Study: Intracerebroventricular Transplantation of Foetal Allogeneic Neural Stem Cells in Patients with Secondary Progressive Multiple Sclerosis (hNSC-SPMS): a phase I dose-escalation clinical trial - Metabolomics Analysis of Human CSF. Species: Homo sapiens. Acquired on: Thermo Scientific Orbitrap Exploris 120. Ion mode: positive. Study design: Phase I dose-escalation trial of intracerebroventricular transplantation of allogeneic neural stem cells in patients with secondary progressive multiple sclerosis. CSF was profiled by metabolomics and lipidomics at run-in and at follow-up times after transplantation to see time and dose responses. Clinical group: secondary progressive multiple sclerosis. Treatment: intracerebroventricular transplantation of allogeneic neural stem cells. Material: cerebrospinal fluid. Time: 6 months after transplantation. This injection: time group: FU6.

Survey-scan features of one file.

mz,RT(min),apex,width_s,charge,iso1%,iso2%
259.0641,0.64,1.5e5,2,-,-,-
836.3311,0.64,1.5e5,1,-,-,-
688.8574,0.64,1.4e5,2,-,-,-
779.8402,0.64,1.4e5,1,-,-,-
824.8319,0.64,1.3e5,1,-,-,-
968.7955,0.64,1.3e5,1,-,-,-
908.3298,0.64,1.2e5,1,-,-,-
193.1312,0.64,1.2e5,3,-,-,-
718.9202,0.64,1.2e5,1,-,-,-
181.0470,0.64,9.5e4,1,-,-,-
615.1399,0.64,9.4e4,2,-,-,-
650.8505,0.65,7.4e5,1,-,-,-
642.8634,0.65,7.3e5,1,-,-,-
310.9129,0.65,6.6e5,1,-,-,-
963.8166,0.65,6.6e5,1,1,37,-
718.8381,0.65,6.3e5,1,-,-,-
356.9099,0.65,6.0e5,2,-,-,-
699.8544,0.65,5.9e5,1,-,-,-
835.8290,0.65,5.8e5,1,-,-,-
270.9777,0.65,5.6e5,2,-,-,-
941.3219,0.65,5.6e5,1,1,21,-
560.8719,0.65,5.4e5,2,-,-,-
492.8844,0.65,5.4e5,2,-,-,-
696.8464,0.65,5.1e5,1,-,-,-
191.0767,0.65,4.9e5,2,-,-,-
628.8588,0.65,4.3e5,2,-,-,-
185.0420,0.65,3.7e5,4,-,-,-
764.8337,0.65,3.6e5,1,-,-,-
327.0516,0.65,3.5e5,1,-,-,-
169.0948,0.65,3.4e5,2,-,-,-
937.8101,0.65,3.1e5,1,-,-,-
608.8687,0.65,3.0e5,1,-,-,-
321.2401,0.65,2.3e5,3,-,-,-
178.0587,0.65,2.1e5,3,-,-,-
738.3604,0.65,1.7e5,2,-,-,-
337.0750,0.65,1.5e5,4,-,-,-
874.3359,0.65,1.3e5,2,-,-,-
700.3564,0.65,1.2e5,1,-,-,-
599.0016,0.65,1.2e5,1,-,-,-
741.8353,0.65,1.0e5,1,-,-,-
174.9380,0.65,4.7e5,1,-,-,-
365.1935,0.65,3.7e5,4,-,-,-
244.9237,0.65,3.0e5,1,-,-,-
106.9508,0.65,2.9e5,2,-,-,-
146.1652,0.65,2.4e5,3,-,-,-
200.0407,0.65,1.7e5,2,-,-,-
575.1057,0.65,1.6e5,4,-,-,-
562.1290,0.65,1.3e5,4,-,-,-
293.2087,0.66,4.1e5,4,-,-,-
354.2697,0.66,3.7e5,4,-,-,-
183.1104,0.66,2.2e5,2,-,-,-
708.1699,0.66,1.7e5,3,-,-,-
291.1930,0.66,1.5e5,4,-,-,-
319.2244,0.66,1.5e5,3,-,-,-
493.2024,0.66,1.4e5,2,-,-,-
166.0475,0.66,1.8e5,4,-,-,-
501.0867,0.66,1.3e5,2,-,-,-
150.9323,0.66,5.3e5,1,-,-,-
634.1509,0.66,4.5e5,4,1,65,-
441.1885,0.66,3.3e5,3,-,-,-
774.6241,0.66,2.7e5,1,-,-,-
427.2206,0.66,1.7e5,3,-,-,-
649.1248,0.66,1.2e5,4,-,-,-
398.7408,0.67,7.1e5,1,-,-,-
224.8649,0.67,6.7e5,1,-,-,-
554.6459,0.67,6.6e5,1,-,-,-
328.8023,0.67,5.3e5,1,-,-,-
338.7851,0.67,5.2e5,1,-,-,-
259.0277,0.67,1.7e5,2,-,-,-
467.1022,0.67,1.6e5,4,-,-,-
722.4873,0.67,5.7e5,1,-,-,-
274.7918,0.67,5.4e5,1,-,-,-
332.7506,0.67,5.1e5,1,-,-,-
316.9864,0.67,4.3e5,1,-,-,-
212.8389,0.67,4.2e5,1,-,-,-
142.9006,0.67,4.2e5,2,-,-,-
624.5411,0.67,4.0e5,1,-,-,-
214.8361,0.67,3.3e5,1,-,-,-
716.6647,0.67,2.6e5,2,-,-,-
374.9448,0.67,1.6e5,1,-,-,-
434.9007,0.67,1.6e5,1,-,-,-
544.7835,0.67,1.3e5,1,-,-,-
482.8306,0.68,7.2e5,1,-,-,-
544.6170,0.68,7.1e5,1,-,-,-
506.6264,0.68,6.9e5,1,-,-,-
504.6295,0.68,6.8e5,1,-,-,-
724.4844,0.68,6.7e5,1,-,-,-
844.5918,0.68,6.6e5,1,-,-,-
846.5887,0.68,6.5e5,1,-,-,-
378.7291,0.68,6.4e5,1,-,-,-
422.8748,0.68,6.2e5,1,-,-,-
564.5850,0.68,6.1e5,1,-,-,-
308.9546,0.68,5.9e5,1,-,-,-
225.0345,0.68,5.9e5,1,-,-,-
156.0767,0.68,5.8e5,1,-,-,-
622.5438,0.68,5.6e5,1,-,-,-
450.6649,0.68,5.5e5,1,-,-,-
540.7893,0.68,5.5e5,1,-,-,-
386.7150,0.68,5.3e5,1,-,-,-
726.6776,0.68,5.2e5,1,-,-,-
842.5947,0.68,5.0e5,1,-,-,-
508.6234,0.68,4.9e5,1,-,-,-
566.5823,0.68,4.8e5,1,-,-,-
798.4167,0.68,4.7e5,1,-,-,-
484.8275,0.68,4.7e5,2,-,-,-
444.6736,0.68,4.7e5,1,-,-,-
562.5880,0.68,4.7e5,1,-,-,-
602.5756,0.68,4.5e5,1,-,-,-
904.5473,0.68,4.4e5,1,-,-,-
848.5856,0.68,4.4e5,1,-,-,-
250.9959,0.68,4.3e5,2,-,-,-
598.7478,0.68,4.2e5,1,-,-,-
788.4341,0.68,3.9e5,1,-,-,-
600.7448,0.68,3.8e5,1,-,-,-
328.7563,0.68,3.8e5,1,-,-,-
784.6362,0.68,3.8e5,1,-,-,-
480.8335,0.68,3.7e5,1,-,-,-
426.8688,0.68,3.5e5,1,-,-,-
542.7863,0.68,3.3e5,1,-,-,-
800.4139,0.68,3.2e5,1,-,-,-
189.1345,0.68,3.0e5,1,-,-,-
368.9102,0.68,3.0e5,2,-,-,-
658.7057,0.68,2.9e5,2,-,-,-
170.9697,0.68,2.5e5,1,-,-,-
840.4014,0.68,2.5e5,1,-,-,-
502.6325,0.68,2.2e5,1,-,-,-
328.9986,0.68,2.2e5,1,-,-,-
502.8747,0.68,1.9e5,1,-,-,-
602.7418,0.68,1.8e5,1,-,-,-
150.0137,0.68,1.2e5,2,-,-,-
310.9515,0.68,1.2e5,1,-,-,-
164.0294,0.68,7.4e5,1,-,-,-
263.0737,0.68,7.2e5,3,-,-,-
554.7985,0.68,6.6e5,1,-,-,-
145.0491,0.68,6.5e5,1,-,-,-
788.6303,0.68,5.7e5,1,-,-,-
728.6747,0.68,5.6e5,1,-,-,-
786.6330,0.68,5.3e5,1,-,-,-
550.8046,0.68,5.2e5,1,-,-,-
608.7634,0.68,4.7e5,1,-,-,-
614.7544,0.68,4.4e5,1,-,-,-
436.8841,0.68,4.1e5,1,-,-,-
556.7956,0.68,3.0e5,1,-,-,-
512.8139,0.68,2.0e5,1,-,-,-
176.1029,0.68,1.6e5,1,-,-,-
221.9880,0.68,1.4e5,1,-,-,-
394.8995,0.68,1.2e5,1,-,-,-
261.0112,0.69,7.3e5,2,-,-,-
84.0445,0.69,4.6e5,13,-,-,-
115.0634,0.69,4.5e5,1,-,-,-
499.0335,0.69,4.1e5,1,-,-,-
211.0188,0.69,4.1e5,1,-,-,-
87.0805,0.69,3.6e5,1,-,-,-
616.9478,0.69,3.4e5,1,-,-,-
263.0083,0.69,2.9e5,1,-,-,-
276.1190,0.69,2.7e5,1,-,-,-
429.0623,0.69,2.1e5,1,-,-,-
103.0391,0.69,1.9e5,1,-,-,-
101.0963,0.69,1.2e5,2,-,-,-
85.0285,0.69,1.1e5,2,-,-,-
163.0602,0.69,9.3e4,39,-,-,-
238.9670,0.69,5.1e5,1,-,-,-
354.0771,0.69,5.0e5,1,-,-,-
231.1451,0.69,4.1e5,1,-,-,-
255.0974,0.69,4.0e5,1,-,-,-
129.0660,0.69,2.8e5,1,-,-,-
412.0358,0.69,2.6e5,1,-,-,-
87.0441,0.69,1.9e5,1,-,-,-
117.0548,0.69,1.9e5,3,-,-,-
335.0949,0.69,1.7e5,1,-,-,-
133.0739,0.69,1.6e5,1,-,-,-
135.0652,0.69,1.3e5,2,-,-,-
99.0442,0.69,1.1e5,3,-,-,-
310.1132,0.70,6.7e5,1,1,11,-
249.1557,0.70,4.6e5,1,-,-,-
233.0631,0.70,2.2e5,1,-,-,-
162.9977,0.70,1.6e5,2,-,-,-
579.1712,0.70,1.3e5,2,-,-,-
505.1526,0.70,6.6e4,2,-,-,-
187.0577,0.70,6.2e5,1,-,-,-
244.0791,0.70,5.9e5,2,-,-,-
201.1598,0.70,3.5e5,1,-,-,-
129.0545,0.70,1.9e5,1,-,-,-
129.0183,0.70,1.7e5,2,-,-,-
186.0761,0.70,1.4e5,2,-,-,-
246.1084,0.70,1.2e5,2,-,-,-
256.0927,0.71,7.5e5,1,-,-,-
245.0768,0.71,7.3e5,1,-,-,-
608.1438,0.71,7.0e5,1,-,-,-
604.1391,0.71,6.9e5,1,-,-,-
153.0407,0.71,6.8e5,1,-,-,-
211.0689,0.71,6.8e5,1,-,-,-
247.0424,0.71,6.5e5,1,-,-,-
283.1401,0.71,6.4e5,1,-,-,-
605.1410,0.71,6.1e5,1,-,-,-
157.0971,0.71,6.0e5,1,-,-,-
252.9721,0.71,5.5e5,1,-,-,-
603.1394,0.71,5.3e5,1,-,-,-
261.1445,0.71,5.2e5,1,-,-,-
171.1128,0.71,4.9e5,1,-,-,-
